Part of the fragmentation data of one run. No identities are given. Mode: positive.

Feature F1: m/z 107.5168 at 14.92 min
(74.948 18);
(77.000 17);
(77.999 19);
(79.023 10);
(86.007 100);
(86.043 16);
(87.003 17);
(88.950 19);
(89.958 19);
(90.946 17);
(93.010 9);
(95.009 18);
(96.009 20);
(97.949 12);
(97.986 29);
(98.949 19);
(99.948 23);
(105.995 14)

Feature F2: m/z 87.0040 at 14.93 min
(77.000 7);
(77.998 8);
(78.920 2);
(85.004 5);
(87.004 100)

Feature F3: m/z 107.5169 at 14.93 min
(86.006 100);
(87.006 35);
(88.953 23);
(95.010 34);
(96.006 32);
(97.984 16);
(98.012 16);
(104.846 12)

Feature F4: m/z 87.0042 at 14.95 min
(74.936 1);
(77.001 1);
(77.872 1);
(77.999 9);
(81.938 1);
(82.998 1);
(84.959 10);
(85.007 1);
(87.004 100)

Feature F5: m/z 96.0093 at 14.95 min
(77.999 7);
(86.006 25);
(87.004 100);
(88.004 2);
(88.953 3);
(90.948 10);
(96.009 42)

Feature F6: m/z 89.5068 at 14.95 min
(77.999 6);
(86.008 4);
(87.004 100);
(88.006 2)

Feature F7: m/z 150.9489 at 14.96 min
(84.960 11);
(90.949 8);
(97.967 12);
(102.948 18);
(108.961 26);
(112.957 8);
(113.964 11);
(121.964 8);
(126.970 87);
(128.020 15);
(129.958 11);
(131.974 14);
(132.005 24);
(140.951 100);
(141.951 18);
(142.967 13);
(144.982 36);
(150.952 9)

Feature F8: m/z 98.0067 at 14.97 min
(77.999 12);
(86.007 4);
(87.004 100);
(88.004 3);
(90.948 8);
(96.009 41)

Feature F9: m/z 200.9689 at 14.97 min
(74.950 22);
(114.971 55);
(115.978 85);
(116.973 64);
(118.944 47);
(128.949 72);
(133.990 56);
(135.943 21);
(141.960 24);
(158.960 73);
(158.985 30);
(159.970 60);
(160.962 23);
(175.985 28);
(176.969 35);
(177.953 50);
(177.978 100);
(178.971 37)

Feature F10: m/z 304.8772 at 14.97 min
(111.869 15);
(127.861 20);
(163.886 18);
(174.892 20);
(180.884 16);
(197.894 25);
(208.884 20);
(226.893 25);
(235.869 47);
(246.861 41);
(253.879 100);
(256.886 25);
(262.881 16);
(264.870 65);
(276.898 43);
(280.883 20);
(281.878 26);
(282.881 89)

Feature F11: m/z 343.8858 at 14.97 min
(150.971 13);
(160.902 13);
(172.871 14);
(178.894 11);
(179.877 13);
(180.887 11);
(198.899 21);
(207.886 13);
(225.886 13);
(226.893 16);
(240.912 21);
(260.875 23);
(278.888 62);
(281.887 12);
(282.878 18);
(295.920 25);
(296.897 100);
(297.871 24)

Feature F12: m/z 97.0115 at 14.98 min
(77.999 12);
(82.996 2);
(86.007 6);
(87.004 100);
(90.948 6);
(95.010 3)

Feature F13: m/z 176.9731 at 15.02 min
(84.962 35);
(90.948 18);
(98.978 25);
(110.044 15);
(115.981 22);
(116.978 20);
(117.935 21);
(119.054 20);
(131.964 14);
(132.962 16);
(133.925 25);
(134.958 100);
(148.010 16);
(149.011 17);
(150.950 44);
(152.968 67);
(159.970 28);
(168.959 14)

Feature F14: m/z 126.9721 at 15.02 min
(79.022 8);
(84.960 100);
(85.948 11);
(89.938 7);
(102.954 17);
(102.969 14);
(112.955 17);
(114.971 8);
(115.966 11);
(116.970 44);
(117.008 14);
(117.040 7);
(117.961 7);
(117.986 9);
(118.007 10);
(118.967 10);
(125.083 12);
(126.971 12)

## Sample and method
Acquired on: maXis
Run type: pooled QC
Data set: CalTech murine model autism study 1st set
